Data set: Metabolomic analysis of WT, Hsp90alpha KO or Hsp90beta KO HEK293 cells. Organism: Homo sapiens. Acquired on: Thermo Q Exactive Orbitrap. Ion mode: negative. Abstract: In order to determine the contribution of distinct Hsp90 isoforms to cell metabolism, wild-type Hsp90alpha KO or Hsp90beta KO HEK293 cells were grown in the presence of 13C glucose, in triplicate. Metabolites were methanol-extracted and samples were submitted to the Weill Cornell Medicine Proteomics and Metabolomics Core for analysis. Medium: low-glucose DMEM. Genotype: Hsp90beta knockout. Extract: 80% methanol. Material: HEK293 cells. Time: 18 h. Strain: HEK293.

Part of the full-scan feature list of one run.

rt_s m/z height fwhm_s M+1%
575 105.019 3.5e5 27 -
577 283.114 2.7e6 15 8
577 310.126 6.7e5 21 10
578 112.986 1.1e6 74 -
579 261.132 1.5e6 13 8
580 130.062 1.6e7 14 0
580 131.065 7.3e5 14 12
580 112.052 4.4e5 23 -
581 127.051 1.0e6 6 6
581 392.201 6.6e5 11 12
581 135.030 5.9e5 5 -
583 131.046 5.2e5 12 -
584 112.986 1.1e6 10 -
585 127.051 1.1e6 8 6
585 139.043 1.1e6 5 -
585 91.050 7.6e5 5 -
586 249.120 6.5e5 10 9
587 271.102 2.1e6 13 10
587 307.113 6.3e5 13 -
587 118.047 5.0e5 16 -
589 74.025 2.0e6 14 2
590 118.051 9.6e7 14 0
590 119.054 4.4e6 14 2
590 72.009 1.4e6 16 -
590 101.024 7.7e5 5 8
591 154.062 2.5e7 14 6
591 88.040 1.4e7 19 3
591 304.134 1.2e7 13 5
591 298.114 5.6e6 13 11
591 185.076 2.8e6 38 -
591 259.091 2.0e6 11 10
591 91.050 1.5e6 11 -
591 340.145 1.3e6 13 11
591 179.056 1.2e6 39 8
591 138.040 8.7e5 8 -
591 295.102 7.1e5 11 14
591 303.131 7.0e5 13 -
591 245.097 6.2e5 38 -
591 334.126 6.1e5 13 17
591 176.009 4.5e5 13 -
591 167.066 4.0e5 39 -
591 123.048 4.0e5 38 -
592 135.030 8.3e6 13 13
592 89.024 4.0e6 24 -
592 139.043 3.8e6 10 -
594 200.054 1.1e6 14 6
594 101.024 6.9e5 5 -
596 112.986 1.1e6 13 -
596 287.052 9.8e5 13 10
596 118.042 3.6e5 17 -
597 124.007 2.1e6 5 -
597 249.052 4.1e5 8 -
598 294.096 8.3e5 8 -
598 87.009 5.5e5 11 -
598 248.053 5.3e5 12 -
598 288.076 3.7e5 8 9
599 245.043 1.4e7 11 7
599 251.063 3.8e5 11 -
599 239.014 3.5e5 7 -
601 255.009 5.6e5 7 -
602 108.012 2.8e6 14 2
603 124.007 2.4e7 5 -
603 138.020 3.2e6 28 -
603 155.002 4.0e5 20 -
603 370.058 3.5e5 10 -
604 145.062 4.4e6 5 -
604 271.004 2.4e6 12 4
604 445.107 1.6e6 8 15
607 112.986 1.0e6 6 -
607 126.011 5.6e5 6 -
607 521.033 3.9e5 12 14
608 466.123 5.7e5 8 17
609 499.051 1.5e6 10 13
609 92.034 1.4e6 15 -
609 624.071 6.6e5 8 16
609 749.093 5.7e5 7 21
609 172.098 3.8e5 9 -
610 249.022 1.5e7 9 3
610 221.053 6.1e6 7 -
610 320.092 5.2e6 14 14
610 215.033 2.6e6 8 7
610 223.050 2.2e6 7 -
610 270.076 1.2e6 7 8
610 141.017 1.1e6 6 -
610 216.088 1.0e6 8 8
610 220.049 3.8e5 8 -
610 874.114 3.8e5 8 39
611 96.970 4.9e6 7 -
611 377.085 2.2e6 9 10
611 130.062 1.7e6 6 -
611 98.967 1.5e6 9 -
611 286.124 1.3e6 14 -
611 145.054 1.1e6 11 -
611 79.957 8.6e5 9 -
611 166.039 7.4e5 7 -
611 280.104 5.9e5 14 15
611 145.051 4.2e5 6 -
613 124.007 1.5e8 11 0
613 125.011 3.8e6 12 -
613 125.007 1.4e6 11 -
613 145.069 7.5e5 13 -
613 125.004 6.6e5 11 -
613 159.984 5.5e5 9 -
613 145.052 5.3e5 6 -
614 145.056 1.8e6 8 -
614 145.067 1.6e6 13 -
615 72.943 9.5e5 5 -
615 92.928 6.2e5 6 -
616 145.062 2.7e8 9 0
616 146.065 1.6e7 13 13
616 181.038 1.1e7 13 7
616 127.051 7.4e6 13 5
616 146.059 2.1e6 14 7
616 112.986 1.6e6 6 -
616 381.108 1.1e6 15 13
616 130.889 7.5e5 7 -
616 125.036 6.5e5 14 -
616 275.054 5.1e5 17 -
616 109.041 5.0e5 14 -
617 94.990 2.0e6 11 -
617 378.098 6.5e5 15 23
618 96.988 7.8e5 30 -
618 87.973 7.2e5 19 -
618 126.012 4.7e5 8 -
620 70.946 1.2e6 9 -
620 80.975 4.4e5 26 -
620 152.996 3.5e5 27 -
621 140.976 1.3e6 18 -
621 72.943 1.2e6 14 -
621 142.973 1.2e6 18 -
621 195.976 1.1e6 17 -
621 193.979 8.3e5 18 -
621 197.973 5.6e5 17 -
621 89.970 5.4e5 19 -
621 144.970 3.9e5 18 -
622 308.099 8.5e5 18 -
622 94.925 6.1e5 12 -
622 132.886 3.9e5 19 -
623 112.986 1.7e6 17 -
623 92.928 8.2e5 8 -
624 126.003 2.3e6 13 -
626 128.892 9.2e5 18 15
628 144.870 4.6e5 21 -
628 146.867 4.1e5 23 -
629 168.043 1.1e7 12 4
629 204.020 1.4e6 12 4
629 94.925 9.5e5 26 -
630 131.046 8.5e6 11 6
630 119.035 3.3e6 13 -
630 92.928 1.4e6 25 -
630 331.072 7.2e5 21 13
630 176.056 6.5e5 34 11
630 80.917 5.9e5 12 -
630 113.036 5.8e5 12 -
630 78.919 5.6e5 11 -
630 183.963 4.0e5 19 -
630 321.049 3.9e5 13 20
631 74.025 4.4e6 6 4
631 181.966 1.1e6 38 -
631 110.001 5.8e5 10 -
635 132.946 9.1e5 31 -
635 576.033 8.0e5 14 -
635 225.099 4.9e5 13 12
635 211.001 3.5e5 12 -
636 74.025 5.0e6 6 3
636 119.035 4.1e6 6 -
636 138.020 2.6e6 7 -
636 698.088 2.5e6 14 26
636 98.967 1.5e6 11 -
636 703.105 3.8e5 14 -
637 540.054 1.0e6 14 19
637 321.130 9.6e5 14 16
639 104.035 4.0e7 5 -
639 214.049 3.9e6 13 6
639 662.108 9.8e5 16 28
640 74.025 4.5e6 10 -
640 107.045 3.7e6 6 -
640 720.070 3.8e5 17 28
641 195.051 7.6e6 17 6
641 174.088 1.2e6 5 -
641 313.135 1.2e6 16 -
641 165.040 6.8e5 18 -
641 104.039 3.8e5 12 -
644 104.035 5.4e7 11 0
644 107.045 3.9e6 5 -
644 105.039 3.0e6 13 11
644 92.034 1.3e6 16 -
644 142.009 8.8e5 13 -
645 96.970 5.8e6 36 1
645 140.012 2.6e6 13 -
645 318.076 1.5e6 12 13
645 134.895 5.3e5 56 -
645 161.994 5.2e5 10 -
645 229.083 4.0e5 25 -
645 348.087 3.9e5 12 -
645 72.009 3.8e5 14 -
646 305.045 3.2e6 20 11
647 131.083 1.0e6 11 6
647 210.065 9.1e5 11 8
647 343.091 3.6e5 11 15
647 270.065 3.5e5 11 -
648 174.088 4.0e6 11 7
648 307.115 3.4e6 11 11
648 276.085 7.2e5 10 -
648 231.099 5.2e5 14 9
651 292.080 5.4e5 11 -
651 242.097 3.7e5 15 -
652 346.056 6.4e6 15 12
652 119.035 5.3e6 19 -
652 351.072 1.4e6 14 16
652 349.066 4.6e5 15 -
652 78.959 3.5e5 6 -
653 328.115 9.6e5 8 15
654 201.071 7.2e5 19 -
655 88.004 8.7e5 461 -
657 138.020 3.1e6 21 -
657 803.224 3.9e5 12 27
658 218.035 3.9e7 14 6
658 437.078 1.1e6 13 11
658 620.149 8.3e5 13 18
658 254.012 4.4e5 15 -
658 529.122 3.5e5 12 -
659 401.101 3.1e6 12 12
659 584.170 7.0e5 13 17
660 168.043 5.3e7 12 4
660 228.064 3.2e6 14 6
660 425.146 1.6e6 12 11
660 78.959 8.9e5 14 -
660 87.009 6.3e5 56 -
661 242.080 8.4e7 14 8
661 112.986 1.5e6 6 -
661 122.985 5.1e5 13 -
662 74.025 7.6e5 28 -
664 708.195 4.2e5 12 26
665 119.035 5.9e6 15 -
665 89.024 3.4e6 62 -
665 154.027 2.3e6 15 4
665 525.119 3.7e5 12 20
666 489.143 3.4e6 14 19
666 130.087 9.4e5 15 -
666 272.089 8.0e5 18 -
666 247.032 6.5e5 15 -
667 306.076 1.4e8 16 11
667 92.034 1.3e6 26 -
667 87.009 6.6e5 20 -
668 141.017 1.5e6 9 -
668 796.240 8.3e5 13 33
670 149.056 4.1e5 6 -
671 613.166 1.4e6 12 25
671 76.521 4.2e5 18 -
673 75.009 7.0e5 96 -
673 188.056 4.6e5 12 -
675 329.112 3.3e6 15 13
675 146.037 7.5e5 13 -
677 112.999 5.2e5 20 -
678 146.046 3.5e8 14 8
678 102.056 1.6e6 9 13
678 147.043 1.3e6 14 14
678 293.099 9.4e5 13 18
679 128.035 1.9e7 22 7
679 150.059 8.7e5 14 17
679 476.165 4.5e5 12 31
680 141.017 1.5e6 12 -
680 116.072 6.7e5 15 -
680 599.167 3.8e5 14 -
680 157.123 3.7e5 419 -
681 292.080 7.1e6 13 2
681 286.060 3.2e6 13 9
681 152.002 2.3e6 13 5
681 315.081 1.6e6 14 17
681 168.025 4.3e5 11 -
681 145.999 4.1e5 13 -
681 291.077 4.1e5 13 -
682 130.087 9.9e5 15 -
685 133.034 1.4e6 5 -
685 135.040 4.1e5 4 -
686 160.061 9.6e5 12 -
686 101.024 8.8e5 59 -
686 116.072 6.8e5 5 -
687 328.058 5.6e5 44 12
687 204.004 4.2e5 38 -
688 155.002 4.0e5 24 -
691 382.550 9.5e5 15 24
692 218.067 9.9e5 13 9
692 275.089 6.2e5 12 15
692 315.096 6.0e5 13 13
692 267.072 4.9e5 18 13
693 135.040 2.0e6 14 7
693 302.099 1.6e6 12 -
693 88.040 1.4e6 19 7
693 301.065 9.4e5 17 16
693 118.051 9.3e5 33 6
693 247.032 4.9e5 15 -
694 132.030 1.1e8 14 7
694 138.020 3.4e6 39 -
694 112.986 1.4e6 30 -
694 287.050 1.0e6 11 16
694 115.004 9.6e5 15 -
694 116.072 6.6e5 36 -
694 74.025 4.4e5 14 -
696 89.024 3.4e6 67 -
696 177.040 1.5e6 74 -
696 133.027 3.9e5 14 10
697 119.035 6.6e6 33 5
697 75.009 7.1e5 25 -
697 112.999 6.1e5 363 -
697 155.002 5.0e5 42 -
698 239.077 9.3e7 14 9
698 179.056 5.3e7 14 7
698 225.062 3.1e6 14 8
698 161.045 1.1e6 20 10
698 291.049 7.1e5 10 12
698 110.985 6.1e5 12 -
699 231.062 7.6e6 12 8
699 273.038 5.9e5 11 11
699 247.093 5.3e5 12 12
700 215.033 2.2e7 18 7
700 130.087 9.0e5 12 -
701 300.049 7.3e5 12 12
701 239.067 4.7e5 14 -
701 217.083 3.8e5 13 -
703 188.056 3.1e7 12 9
703 261.073 7.3e6 11 12
703 118.051 8.5e5 139 -
703 243.062 5.6e5 12 -
703 144.067 4.7e5 16 11
703 170.046 4.7e5 13 -
704 141.017 2.4e6 40 -
704 162.041 8.2e5 15 6
704 145.051 5.6e5 24 -
704 217.003 4.7e5 59 -
705 201.025 4.1e5 54 18
705 474.149 3.8e5 15 -
709 314.119 7.0e5 13 10
709 308.098 3.7e5 12 18
710 92.034 1.1e6 12 -
711 237.055 1.1e6 13 8
711 130.087 9.5e5 10 -
711 243.042 9.2e5 10 8
711 233.078 5.5e5 11 9
711 258.038 4.2e5 11 -
712 465.109 5.6e5 7 15
712 443.127 4.7e5 9 15
712 319.037 3.6e5 10 12
714 221.060 2.3e7 12 8
714 171.007 1.2e6 12 5
714 174.017 1.1e6 11 -
714 92.034 1.1e6 7 -
714 224.070 3.8e5 11 -
714 396.084 3.8e5 7 -
714 393.074 3.7e5 7 14
715 130.051 1.7e6 7 -
716 119.035 6.2e6 34 -
716 253.050 4.0e5 11 8
717 138.020 3.5e6 23 -
717 432.096 1.1e6 10 14
717 92.034 1.1e6 7 -
718 112.986 1.2e6 7 -
718 156.030 6.2e5 7 -
718 346.054 3.6e5 10 11
720 78.959 3.4e6 5 -
721 130.051 3.4e6 6 5
721 114.020 1.2e6 17 -
721 349.089 6.1e5 11 15
721 175.038 6.0e5 14 -
722 174.041 1.6e8 14 7
722 385.077 1.5e6 12 12
723 632.105 1.8e6 12 14
723 177.040 1.4e6 42 -
723 112.986 1.2e6 5 -
723 843.154 7.9e5 12 21
723 273.038 5.4e5 13 -
724 210.028 7.4e7 12 4
724 421.064 7.2e6 12 8
724 192.018 7.0e6 12 4
724 78.959 5.0e6 11 -
724 174.033 1.0e6 14 -
724 130.087 1.0e6 39 -
724 156.030 9.8e5 7 9
724 211.026 8.4e5 12 -
724 232.010 5.4e5 16 -
724 174.031 4.9e5 18 -
726 120.981 9.0e5 12 -
726 75.009 6.4e5 13 -
726 116.072 6.1e5 35 -
726 289.995 5.8e5 12 -
727 323.028 2.2e6 13 14
727 328.045 1.5e6 14 11
727 92.034 1.1e6 18 -
727 210.020 5.0e5 8 -
728 429.032 9.6e5 14 -
728 210.024 7.2e5 12 -
728 326.039 5.4e5 12 -
728 430.035 4.6e5 14 -
729 426.022 1.2e7 16 12
729 138.020 3.4e6 14 -
729 431.039 2.8e6 16 14
729 637.063 7.6e5 12 19
729 203.067 5.8e5 13 9
730 112.052 4.9e5 19 -
